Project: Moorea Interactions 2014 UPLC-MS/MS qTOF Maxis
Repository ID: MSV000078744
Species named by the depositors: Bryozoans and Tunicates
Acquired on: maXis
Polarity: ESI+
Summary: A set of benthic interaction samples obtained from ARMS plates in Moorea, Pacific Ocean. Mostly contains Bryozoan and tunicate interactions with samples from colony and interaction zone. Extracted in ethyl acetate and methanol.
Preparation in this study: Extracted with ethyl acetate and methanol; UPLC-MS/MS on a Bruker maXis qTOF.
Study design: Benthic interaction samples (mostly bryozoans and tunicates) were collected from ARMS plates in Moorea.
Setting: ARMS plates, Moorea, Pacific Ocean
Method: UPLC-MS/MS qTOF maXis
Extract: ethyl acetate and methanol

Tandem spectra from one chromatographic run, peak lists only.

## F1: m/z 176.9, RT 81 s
112.9 32
116.9 36
122.9 46
124.9 32
130.0 47
134.9 58
135.9 41
138.9 92
142.9 45
156.9 89
156.9 33
158.9 52
166.9 34
174.9 100

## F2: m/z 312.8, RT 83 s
105.0 50
186.3 44
202.4 56
207.3 47
262.8 47
269.8 47
272.8 61
274.8 58
276.8 93
292.8 48
294.8 100
296.8 85
299.7 46
303.0 57

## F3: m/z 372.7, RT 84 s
166.0 39
211.5 43
230.8 44
249.7 37
275.3 35
295.0 40
301.4 44
318.7 72
322.8 44
334.8 52
336.7 100
338.7 53
346.7 48
354.7 60

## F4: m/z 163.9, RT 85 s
88.9 61
89.0 5
97.9 45
120.9 40
123.7 53
124.9 51
134.9 100
142.9 45
143.4 63
148.9 31
159.8 14

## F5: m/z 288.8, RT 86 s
75.8 36
105.9 46
113.2 52
158.8 38
160.8 42
166.9 38
198.8 53
199.8 38
201.8 40
212.8 43
214.8 100
214.8 47
234.8 35
240.8 37

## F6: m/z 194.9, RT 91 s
106.9 49
113.0 55
122.9 56
134.9 88
138.9 68
152.9 56
160.9 58
163.9 100
164.8 49
164.9 74
172.0 57
174.9 65
183.9 55
192.9 53

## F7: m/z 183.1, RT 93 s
97.9 84
97.9 50
104.9 48
107.9 53
116.4 48
120.9 50
124.9 78
127.9 61
133.9 100
134.4 58
134.9 49
142.9 100
152.9 51
174.9 93

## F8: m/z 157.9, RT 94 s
88.9 48
97.9 45
98.0 44
98.4 60
106.9 43
115.9 71
116.9 43
117.9 51
120.9 56
125.9 47
133.9 100
134.4 47
134.9 88
142.9 50

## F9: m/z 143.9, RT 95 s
106.9 56
112.9 45
116.9 39
122.9 35
124.9 53
133.9 100
134.4 48
134.9 25

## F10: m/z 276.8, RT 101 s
116.9 59
134.9 76
142.0 51
155.1 53
180.9 95
185.8 56
200.8 59
203.8 70
212.8 50
216.8 87
234.8 100
248.8 53
258.8 50
269.2 66

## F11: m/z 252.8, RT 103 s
48.5 28
56.7 30
59.8 28
117.0 31
160.8 26
170.9 25
198.8 87
216.8 88
217.8 22
218.9 23
234.8 100
236.8 23
238.8 25
252.8 46

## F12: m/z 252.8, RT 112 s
45.8 18
51.8 24
189.3 25
192.9 21
193.8 24
198.8 100
201.8 18
202.8 19
203.8 21
208.8 19
216.8 34
218.8 37
234.8 100
252.8 34

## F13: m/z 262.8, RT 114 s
134.3 41
134.4 37
185.0 40
191.8 49
196.8 38
198.8 100
210.9 41
216.8 42
221.8 42
226.8 61
234.8 69
244.8 41
252.8 40
260.8 49

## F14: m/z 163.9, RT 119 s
88.9 52
89.4 54
93.3 42
97.9 54
106.9 57
115.9 44
124.9 100
132.9 40
133.9 62
134.4 42
134.9 42
138.9 40
142.9 62
144.9 54

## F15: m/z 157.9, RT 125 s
62.3 39
71.5 34
74.8 34
97.9 37
115.9 66
117.9 34
118.0 29
124.9 31
125.4 43
133.9 100
134.9 56
136.0 31
143.9 41
152.9 36

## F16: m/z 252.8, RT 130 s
45.7 14
51.6 16
91.2 16
107.0 15
145.9 15
171.4 15
193.6 18
196.8 16
198.8 34
200.9 20
216.8 43
234.8 100
235.8 41
236.8 30

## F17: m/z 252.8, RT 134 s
76.6 17
102.9 19
172.3 16
181.8 16
198.8 69
199.3 16
208.9 16
216.8 34
218.8 20
234.8 100
236.8 19
240.3 20
252.8 26
252.8 25

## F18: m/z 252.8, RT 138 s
53.2 34
77.3 27
121.9 27
148.9 42
163.0 31
182.8 27
184.9 26
198.8 49
203.8 27
216.8 43
229.8 33
231.3 29
234.8 100
236.8 38

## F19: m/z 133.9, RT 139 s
50.4 38
88.9 46
97.9 37
107.9 54
109.7 31
115.9 35
116.9 41
117.0 10
117.9 37
124.9 49
133.9 100

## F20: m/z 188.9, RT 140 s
47.0 33
98.0 40
116.9 41
116.9 42
122.9 100
128.9 41
128.9 35
132.8 41
134.9 29
140.9 53
142.9 41
152.9 35
160.9 41
164.8 28

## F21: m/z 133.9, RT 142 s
47.3 42
50.7 21
82.5 40
87.9 42
97.9 81
99.9 22
106.9 22
107.9 43
116.9 27
116.9 49
122.9 42
124.9 100
130.9 31
133.9 48

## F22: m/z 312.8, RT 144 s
56.9 41
105.0 71
131.9 50
137.0 36
228.8 40
242.8 50
256.8 53
258.8 100
260.8 37
269.8 43
286.7 39
294.8 68
296.8 36
312.8 36

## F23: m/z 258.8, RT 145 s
98.9 42
133.9 55
179.9 45
184.9 43
186.6 46
196.8 54
198.8 72
202.9 56
216.8 49
234.8 100
235.8 56
236.8 53
241.0 56
252.8 57

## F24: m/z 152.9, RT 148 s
67.0 41
71.4 44
92.9 25
100.7 32
114.9 38
116.9 87
117.9 34
118.9 72
128.9 28
133.9 47
134.9 100
136.9 48
147.3 59
152.9 82

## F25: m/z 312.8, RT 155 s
66.5 26
133.0 30
137.0 50
139.1 25
161.1 23
186.3 26
228.8 24
276.8 100
278.8 24
286.8 25
294.8 41
295.8 27
296.8 28
312.8 57

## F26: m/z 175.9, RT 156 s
79.9 24
106.9 27
120.9 22
134.9 26
136.0 26
138.9 23
138.9 57
140.9 50
145.9 23
156.9 100
157.9 24
158.9 41
172.9 29
175.9 28

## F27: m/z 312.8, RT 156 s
120.5 43
148.9 39
194.8 40
200.8 43
205.6 40
224.8 43
242.8 68
258.8 58
269.8 50
276.8 64
290.7 55
294.8 42
299.8 41
312.8 100

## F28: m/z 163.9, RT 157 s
84.9 34
88.9 26
97.9 41
111.4 36
124.9 52
125.0 26
125.4 27
133.9 100
134.9 24
135.5 28
142.9 43
152.9 26
154.9 24
163.9 36

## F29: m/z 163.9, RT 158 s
88.9 51
104.9 57
113.9 50
116.5 63
116.9 49
118.9 57
125.3 38
132.0 41
133.9 55
142.8 46
142.9 100
145.4 55
151.9 54
163.9 41

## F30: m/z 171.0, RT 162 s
71.6 21
99.7 50
104.3 50
113.0 33
116.9 100
118.9 33
124.9 50
131.2 28
134.9 75
134.9 79
142.9 41
152.9 74
154.9 32
156.9 36

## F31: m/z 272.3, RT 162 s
107.0 83
139.0 68
171.8 86
178.0 74
187.0 86
194.8 68
200.9 100
203.8 68
221.8 76
222.8 82
224.3 80
224.8 70
243.8 88
260.8 91

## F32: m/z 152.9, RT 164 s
116.9 100
134.9 19

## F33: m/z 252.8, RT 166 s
59.0 20
107.0 25
149.4 23
152.0 23
174.9 24
198.8 64
198.9 21
200.8 42
201.8 23
216.8 61
234.8 100
236.8 21
236.9 22
252.8 22

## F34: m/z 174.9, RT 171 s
69.4 20
86.2 28
94.0 20
100.0 22
118.9 20
121.9 25
122.9 38
132.8 30
134.9 24
136.9 20
138.9 100
142.9 22
156.9 69
174.9 75

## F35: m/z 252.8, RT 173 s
97.9 26
104.9 26
138.9 28
147.3 25
174.9 38
182.8 27
193.9 31
198.8 60
209.8 28
210.3 27
230.8 30
234.8 100
235.8 30
252.8 48

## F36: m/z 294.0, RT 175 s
52.3 19
136.0 100
137.0 18
140.9 20
170.9 18
171.8 17
181.0 19
206.8 17
228.8 27
234.8 26
250.8 23
257.8 17
258.9 19
269.8 18

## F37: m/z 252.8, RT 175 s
50.8 21
69.2 20
115.1 26
145.7 22
152.8 22
164.9 29
174.9 23
183.8 21
198.8 35
216.8 100
217.8 34
221.8 21
234.8 66
235.8 23

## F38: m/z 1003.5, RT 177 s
314.7 30
747.9 21
779.5 30
783.7 35
784.6 27
807.7 36
812.3 23
819.1 29
930.0 21
943.5 100
944.5 27
944.5 26
945.5 26
1001.8 30

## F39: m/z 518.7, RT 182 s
244.0 36
345.0 33
348.3 35
360.2 33
395.3 38
406.0 29
406.6 29
430.6 35
432.3 43
442.3 44
451.2 100
458.6 40
472.3 36
480.2 40

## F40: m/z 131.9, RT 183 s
49.8 100
116.9 72
122.9 69
124.9 94

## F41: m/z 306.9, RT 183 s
110.0 49
113.0 56
116.9 48
146.0 44
194.8 47
205.0 52
206.8 47
212.8 100
213.8 54
222.3 61
239.8 64
245.8 51
252.8 48
268.7 67

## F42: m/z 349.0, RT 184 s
133.0 17
199.0 20
201.9 17
225.8 22
230.8 29
255.0 16
286.0 15
299.7 16
300.2 15
300.7 20
320.8 18
330.2 22
349.0 100
349.1 15

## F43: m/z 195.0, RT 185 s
81.0 26
90.5 31
116.9 28
125.1 27
134.9 83
138.9 100
149.0 31
150.0 29
152.9 42
154.9 42
156.9 34
170.9 30
174.9 28
192.9 38

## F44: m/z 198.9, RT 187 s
76.1 23
84.9 28
102.9 27
103.4 23
106.9 28
115.9 23
117.9 30
138.9 62
140.9 50
156.9 50
158.9 53
172.9 23
174.9 100
176.9 29

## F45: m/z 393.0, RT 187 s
148.9 18
149.0 18
156.9 21
170.9 18
189.9 19
217.3 22
230.8 27
241.5 21
273.7 17
282.7 18
283.8 18
324.7 19
327.7 19
393.0 100

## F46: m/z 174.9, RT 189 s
66.4 36
105.9 35
115.9 39
116.9 33
134.9 42
138.9 100
139.9 40
140.9 34
141.5 32
148.9 44
156.9 93
157.9 38
172.9 36
174.9 89

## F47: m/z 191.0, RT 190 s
47.9 55
56.2 56
97.9 63
108.0 49
109.9 51
116.9 96
117.9 47
122.9 47
129.9 53
134.0 57
134.9 100
142.9 46
160.9 48
161.0 53

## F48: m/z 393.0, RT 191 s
60.9 11
105.0 12
159.0 12
209.4 13
216.8 14
234.9 11
238.8 15
286.8 17
331.7 12
337.4 11
346.7 11
353.8 12
354.7 15
393.0 100

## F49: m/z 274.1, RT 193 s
99.4 35
107.1 36
130.9 44
130.9 46
156.9 42
158.8 34
187.9 38
198.8 48
216.8 39
217.3 46
234.8 100
240.3 52
248.8 74
252.8 42

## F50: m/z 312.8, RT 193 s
129.9 57
158.0 58
174.9 51
196.8 51
237.8 52
239.8 59
248.8 62
256.1 58
258.8 78
260.8 52
276.8 100
278.8 56
280.2 69
294.8 56

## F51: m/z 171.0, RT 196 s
96.2 41
104.2 34
106.9 31
116.9 100
118.9 35
120.9 47
125.2 52
133.9 48
134.9 74
152.9 58
153.9 36
155.0 53
156.0 31
163.9 56

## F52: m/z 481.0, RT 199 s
207.9 15
219.0 13
253.1 14
287.8 16
304.8 16
312.6 13
332.7 13
338.7 16
418.1 16
453.6 14
464.9 14
465.5 20
481.0 100
481.0 18

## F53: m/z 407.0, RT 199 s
102.0 36
183.1 43
218.8 50
261.8 39
268.8 37
288.7 40
297.8 37
314.2 36
316.7 41
318.7 36
363.7 44
368.7 37
376.6 46
407.0 100

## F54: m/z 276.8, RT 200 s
69.1 49
116.9 63
126.1 49
130.9 51
144.9 58
147.0 58
186.1 57
198.8 100
216.8 57
230.3 53
234.8 66
234.8 71
252.8 57
254.3 53

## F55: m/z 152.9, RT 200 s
89.3 27
95.6 5
103.1 34
116.9 45
134.9 100
152.9 50

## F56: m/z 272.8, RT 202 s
69.7 29
127.0 27
140.8 27
145.8 24
156.9 37
178.4 27
198.8 31
207.8 41
208.8 29
222.3 36
225.0 33
234.8 100
244.8 24
251.8 31

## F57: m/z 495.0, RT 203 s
123.6 51
133.0 46
213.0 38
281.8 37
308.7 45
320.7 39
353.6 55
354.1 40
376.2 44
390.7 46
395.6 54
435.0 40
495.0 100
495.0 86

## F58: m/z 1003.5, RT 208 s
242.9 43
347.9 18
818.7 45
820.2 45
831.2 20
832.1 29
836.7 37
868.2 29
888.5 36
889.4 28
900.3 34
935.1 33
943.5 100
944.5 36

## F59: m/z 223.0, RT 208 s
95.0 36
109.1 39
120.9 50
122.9 32
134.0 41
147.9 41
156.9 91
172.4 41
174.9 100
191.8 36
193.8 36
194.9 36
198.8 35
210.0 39

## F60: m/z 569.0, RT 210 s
134.0 11
186.0 9
296.3 9
321.8 9
330.9 9
340.7 11
367.2 10
387.6 8
418.6 9
461.0 10
479.6 10
543.2 9
552.5 9
569.0 100
